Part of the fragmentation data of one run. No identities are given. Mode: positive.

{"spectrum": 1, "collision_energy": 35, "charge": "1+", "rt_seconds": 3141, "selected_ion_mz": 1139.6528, "masses": [1010.5336,1053.7361,1081.5859,1111.7991,1120.9917,1121.6387], "heights": [45,23,999,23,22,353]}

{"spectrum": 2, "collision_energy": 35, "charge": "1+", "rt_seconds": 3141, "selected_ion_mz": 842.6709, "masses": [511.7877,662.6052,679.9659,680.5775,698.2263,712.7222,746.6587,783.4941,824.1612,824.8069], "heights": [23,133,92,999,27,23,32,23,66,65]}

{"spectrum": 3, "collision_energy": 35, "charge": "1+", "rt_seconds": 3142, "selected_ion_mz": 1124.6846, "masses": [994.5753,995.6445,1037.7332,1038.7203,1065.6614,1066.6656,1095.6327,1096.6624,1105.6801,1106.6531], "heights": [81,64,37,36,999,984,35,36,242,237]}

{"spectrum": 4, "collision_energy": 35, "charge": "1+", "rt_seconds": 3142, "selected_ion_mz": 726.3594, "masses": [596.4340,609.4290,612.8195,613.5371,622.7088,627.1539,679.5985,690.5774,707.4622,708.3378], "heights": [999,219,84,151,86,91,78,88,437,416]}

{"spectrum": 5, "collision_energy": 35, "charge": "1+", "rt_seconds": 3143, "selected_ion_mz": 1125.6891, "masses": [995.6367,996.6577,1038.5135,1039.6008,1066.6100,1067.6311,1096.6687,1097.7622,1106.6764,1107.7032], "heights": [59,48,29,36,999,772,29,41,187,214]}

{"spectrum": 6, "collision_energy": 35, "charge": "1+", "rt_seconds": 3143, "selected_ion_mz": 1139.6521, "masses": [1010.6656,1053.5016,1081.0090,1081.6639,1082.6648,1111.6353,1121.5979], "heights": [40,28,89,999,20,34,442]}

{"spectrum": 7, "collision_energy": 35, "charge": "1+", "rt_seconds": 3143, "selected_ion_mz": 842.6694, "masses": [662.5053,680.4219,802.4600,824.4439,825.2520], "heights": [93,999,29,47,24]}

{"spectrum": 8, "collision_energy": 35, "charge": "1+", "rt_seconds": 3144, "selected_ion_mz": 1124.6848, "masses": [994.5657,995.6946,1037.7212,1038.7178,1065.6293,1066.6147,1095.6169,1096.6281,1105.6863,1106.6511], "heights": [83,73,40,29,982,999,45,33,267,253]}

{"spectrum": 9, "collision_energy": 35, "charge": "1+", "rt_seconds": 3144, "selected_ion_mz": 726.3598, "masses": [300.2883,375.3427,386.3120,465.7128,596.2839,609.2801,613.5336,637.1949,707.4627,708.3194], "heights": [95,149,82,51,999,655,487,52,386,245]}

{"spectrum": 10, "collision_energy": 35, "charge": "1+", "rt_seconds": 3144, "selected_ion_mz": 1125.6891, "masses": [995.6089,996.5977,1038.6505,1039.6138,1066.0792,1066.7026,1067.6587,1096.6790,1106.5862,1107.6411], "heights": [56,68,32,44,170,849,999,41,221,258]}

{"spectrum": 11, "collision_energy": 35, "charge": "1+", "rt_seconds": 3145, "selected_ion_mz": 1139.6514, "masses": [1010.6125,1053.5908,1081.5762,1111.4811,1121.6311], "heights": [41,26,999,25,365]}

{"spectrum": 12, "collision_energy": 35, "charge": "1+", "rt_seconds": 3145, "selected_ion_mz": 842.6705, "masses": [570.0635,662.5954,679.9118,680.5600,752.6147,801.3586,806.4657,824.1477,824.9046], "heights": [26,107,47,999,23,31,41,70,26]}

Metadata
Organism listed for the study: Brassica oleracea var. capitata
Acquired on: LTQ-FT (Thermo Fisher Scientific)
This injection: tissue: leaf; organism: Brassica oleracea var. capitata; cultivar: Kanpachi
Dataset: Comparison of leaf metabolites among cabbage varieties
